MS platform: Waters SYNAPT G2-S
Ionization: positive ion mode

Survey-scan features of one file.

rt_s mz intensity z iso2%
1308 479.2743 5.8e2 - -
1308 388.2524 5.2e2 - -
1308 734.5279 5.2e2 - -
1308 837.2192 4.5e2 - -
1308 215.1257 3.8e2 - -
1311 781.1564 8.5e2 - -
1311 753.2359 7.2e2 - -
1311 709.4432 6.5e2 - -
1311 706.4958 6.3e2 - -
1311 523.3048 5.6e2 - -
1311 773.5701 5.3e2 - -
1311 429.2916 4.6e2 - -
1316 817.6474 7.4e2 - -
1316 325.2119 6.5e2 - -
1316 841.6505 4.9e2 - -
1320 401.2654 8.5e2 - -
1320 813.6080 7.5e2 - -
1320 476.3044 7.1e2 - -
1320 835.5863 6.5e2 - -
1320 693.4566 6.2e2 - -
1320 328.2105 5.4e2 - -
1320 343.0180 5.1e2 - -
1320 457.2728 4.8e2 - -
1320 655.3754 4.8e2 - -
1320 348.1844 4.8e2 - -
1320 441.2952 4.5e2 - -
1320 811.5769 4.4e2 - -
1320 790.6262 4.0e2 - -
1320 411.1792 3.6e2 - -
1325 382.2516 8.2e2 - -
1325 517.3447 7.4e2 - -
1325 313.3200 5.9e2 - -
1325 746.5457 4.9e2 - -
1325 281.0987 4.3e2 - -
1325 523.4703 4.0e2 - -
1328 175.1450 5.7e2 - -
1328 678.4723 5.0e2 - -
1328 233.1633 4.6e2 - -
1328 472.5752 3.7e2 - -
1333 417.0324 6.0e2 - -
1333 459.2748 5.8e2 - -
1333 773.5805 5.4e2 - -
1333 175.1323 4.2e2 - -
1337 158.0120 5.8e2 - -
1337 790.5878 5.6e2 - -
1337 473.3228 5.5e2 - -
1337 331.1522 5.0e2 - -
1337 428.3694 5.0e2 - -
1340 843.6668 9.5e2 - -
1340 673.3364 7.7e2 - -
1340 786.5995 7.7e2 - -
1340 441.3175 5.5e2 - -
1340 345.1659 5.5e2 - -
1340 335.3394 5.0e2 - -
1345 782.1444 1.0e3 - -
1345 816.6492 9.1e2 - -
1345 813.5937 6.2e2 - -
1345 591.3809 6.0e2 - -
1345 461.1946 5.5e2 - -
1345 415.2809 5.5e2 - -
1345 561.3781 4.9e2 - -
1345 775.6194 4.8e2 - -
1345 338.6859 4.6e2 - -
1345 815.6081 4.5e2 - -
1345 808.7323 4.2e2 - -
1345 403.3592 4.2e2 - -
1345 363.3120 4.0e2 - -
1349 815.6378 1.0e3 - -
1349 817.6739 9.9e2 - -
1349 839.6317 7.2e2 - -
1349 437.2054 6.8e2 - -
1349 272.1955 6.3e2 - -
1349 365.2761 5.7e2 - -
1349 129.1022 5.1e2 - -
1349 184.1693 4.1e2 - -
1349 162.8999 3.6e2 - -
1353 723.5010 8.5e2 - -
1353 459.2820 7.7e2 - -
1353 327.0773 5.9e2 - -
1353 223.0631 4.8e2 - -
1353 835.5790 4.4e2 - -
1353 103.0752 3.9e2 - -
1353 655.3816 3.8e2 - -
1357 705.4929 6.6e2 - -
1357 207.1859 5.6e2 - -
1357 849.4440 4.4e2 - -
1362 429.0918 1.3e3 - -
1362 516.5404 5.7e2 - -
1362 747.5518 5.2e2 - -
1362 848.7607 4.3e2 - -
1362 153.0912 4.0e2 - -
1362 832.6327 3.5e2 - -
1365 816.6448 7.7e2 - -
1365 603.5320 7.6e2 - -
1365 252.1696 7.1e2 - -
1365 556.4384 6.4e2 - -
1365 238.1807 5.4e2 - -
1365 621.3559 4.7e2 - -
1365 427.3883 4.4e2 - -
1369 831.6654 1.0e3 - -
1369 783.1414 7.3e2 - -
1369 621.3886 7.3e2 - -
1369 830.6529 7.0e2 - -
1369 120.1019 6.2e2 - -
1369 679.4413 6.0e2 - -
1369 285.1376 6.0e2 - -
1369 457.2674 5.6e2 - -
1369 393.2088 4.9e2 - -
1369 402.4068 4.9e2 - -
1369 509.4266 4.4e2 - -
1374 759.5660 1.0e3 - -
1374 750.5602 6.3e2 - -
1374 732.5366 6.1e2 - -
1374 816.6315 5.7e2 - -
1374 749.5178 5.5e2 - -
1374 745.5538 5.4e2 - -
1374 666.4256 5.0e2 - -
1374 399.2429 4.4e2 - -
1374 542.2639 3.8e2 - -
1377 668.6201 6.6e2 - -
1377 732.5470 6.6e2 - -
1377 285.2893 5.0e2 - -
1377 561.3644 4.8e2 - -
1377 366.4077 4.0e2 - -
1382 689.1998 8.1e2 - -
1382 401.2605 7.5e2 - -
1382 519.1350 5.9e2 - -
1382 240.9869 5.3e2 - -
1382 101.0083 5.2e2 - -
1382 635.4042 4.7e2 - -
1382 279.2071 4.2e2 - -
1382 373.2186 4.2e2 - -
1382 441.3205 4.1e2 - -
1386 489.3134 9.0e2 - -
1386 665.4581 8.0e2 - -
1386 803.6335 7.3e2 - -
1386 734.5339 6.0e2 - -
1386 537.4841 5.1e2 - -
1386 119.0879 4.8e2 - -
1391 487.5110 8.8e2 - -
1391 608.3886 8.7e2 - -
1391 533.3458 8.4e2 - -
1391 431.0845 8.2e2 - -
1391 746.5484 7.2e2 - -
1391 747.5416 6.4e2 - -
1391 485.3560 5.7e2 - -
1391 278.9510 5.6e2 - -
1391 226.1439 5.0e2 - -
1391 760.5815 4.7e2 - -
1391 635.4154 4.7e2 - -
1391 144.9277 4.7e2 - -
1391 301.0747 4.6e2 - -
1391 836.5965 4.4e2 - -
1391 836.7650 4.3e2 - -
1391 278.1093 4.1e2 - -
1394 294.2057 1.4e3 - -
1394 782.1482 1.2e3 - -
1394 773.5846 7.9e2 - -
1394 435.2488 4.9e2 - -
1394 707.4697 4.4e2 - -
1394 631.1166 4.3e2 - -
1398 752.2392 1.3e3 - -
1398 476.3069 6.2e2 - -
1398 705.4886 5.7e2 - -
1398 748.5504 5.5e2 - -
1398 479.2765 5.5e2 - -
1398 272.1963 5.0e2 - -
1398 266.1928 4.1e2 - -
1398 270.2170 3.9e2 - -
1403 844.6733 1.2e3 - -
1403 439.1994 8.5e2 - -
1403 517.3418 6.3e2 - -
1403 640.5889 6.1e2 - -
1403 764.2128 5.0e2 - -
1403 264.1953 4.9e2 - -
1403 371.0630 3.8e2 - -
1406 786.6022 9.4e2 - -
1406 280.1899 8.6e2 - -
1406 839.6166 7.8e2 - -
1406 828.6502 7.4e2 - -
1406 503.3310 7.3e2 - -
1406 605.4012 7.0e2 - -
1406 335.1675 4.9e2 - -
1406 703.5016 4.5e2 - -
1406 311.2688 4.4e2 - -
1411 814.6230 7.4e2 - -
1411 320.2924 7.2e2 - -
1411 835.5924 6.7e2 - -
1411 747.5547 5.2e2 - -
1411 116.8911 5.1e2 - -
1411 845.6660 4.8e2 - -
1411 487.3376 3.9e2 - -
1415 347.1872 8.4e2 - -
1415 815.6259 8.0e2 - -
1415 819.6698 6.1e2 - -
1415 706.4926 5.9e2 - -
1415 498.2370 5.4e2 - -
1415 355.2174 4.1e2 - -
1419 789.6191 1.3e3 - -
1419 832.6754 1.0e3 - -
1419 787.6160 8.4e2 - -
1419 551.4999 7.3e2 - -
1419 802.6349 7.0e2 - -
1419 846.6827 6.5e2 - -
1419 705.5083 6.3e2 - -
1419 432.2762 5.6e2 - -
1419 250.0931 5.1e2 - -
1419 740.4622 4.7e2 - -
1419 520.1358 3.3e2 - -
1423 753.2289 8.3e2 - -
1423 790.6334 7.9e2 - -
1423 782.1560 6.9e2 - -
1423 693.4523 6.7e2 - -
1423 308.2163 5.7e2 - -
1423 512.4130 5.3e2 - -
1423 641.5877 3.8e2 - -
1427 607.3885 9.2e2 - -
1427 811.6082 7.6e2 - -
1427 761.5956 6.7e2 - -
1427 351.1406 6.3e2 - -
1427 389.2491 6.2e2 - -
1427 750.5200 6.2e2 - -
1427 793.5417 5.7e2 - -
1427 517.3480 5.3e2 - -
1427 238.1796 4.6e2 - -
1427 691.4881 4.0e2 - -
1431 261.1949 6.2e2 - -
1431 162.8998 4.6e2 - -
1431 338.6879 4.1e2 - -
1435 786.5916 9.7e2 - -
1435 720.5168 7.5e2 - -
1435 717.5140 7.2e2 - -
1435 649.4258 6.3e2 - -
1435 839.6184 5.7e2 - -
1435 389.1919 5.1e2 - -
1435 785.2244 4.9e2 - -
1435 799.6203 4.8e2 - -
1435 617.4346 4.7e2 - -
1440 376.9299 5.3e2 - -
1440 372.6572 4.0e2 - -
1443 340.3928 5.7e2 - -
1443 734.5243 5.7e2 - -
1443 703.4141 5.6e2 - -
1443 833.6747 4.9e2 - -
1443 467.1922 4.3e2 - -
1443 556.4369 4.1e2 - -
1448 815.6596 1.4e3 - -
1448 830.6238 6.2e2 - -
1448 357.2389 5.5e2 - -
1448 439.1714 3.7e2 - -
1452 845.6806 1.3e3 - -
1452 842.6630 8.6e2 - -
1452 709.1278 5.5e2 - -
1452 776.6171 4.9e2 - -
1452 696.4354 4.7e2 - -
1452 379.1354 4.6e2 - -
1455 567.3271 7.3e2 - -
1455 688.2080 7.1e2 - -
1460 773.5831 5.6e2 - -
1460 345.1660 4.3e2 - -
1460 304.7427 4.0e2 - -
1464 815.6347 1.3e3 - -
1464 780.1605 1.1e3 - -
1464 415.2809 5.3e2 - -
1469 809.5728 5.5e2 - -
1469 551.3240 5.4e2 - -
1472 614.1740 8.4e2 - -
1472 223.2149 8.1e2 - -
1472 210.1808 7.0e2 - -
1472 591.3845 6.9e2 - -
1472 840.6304 6.2e2 - -
1472 410.2873 4.6e2 - -
1472 400.9823 4.5e2 - -
1477 241.2695 9.4e2 - -
1477 473.3169 9.2e2 - -
1477 605.3902 6.4e2 - -
1477 323.1291 5.6e2 - -
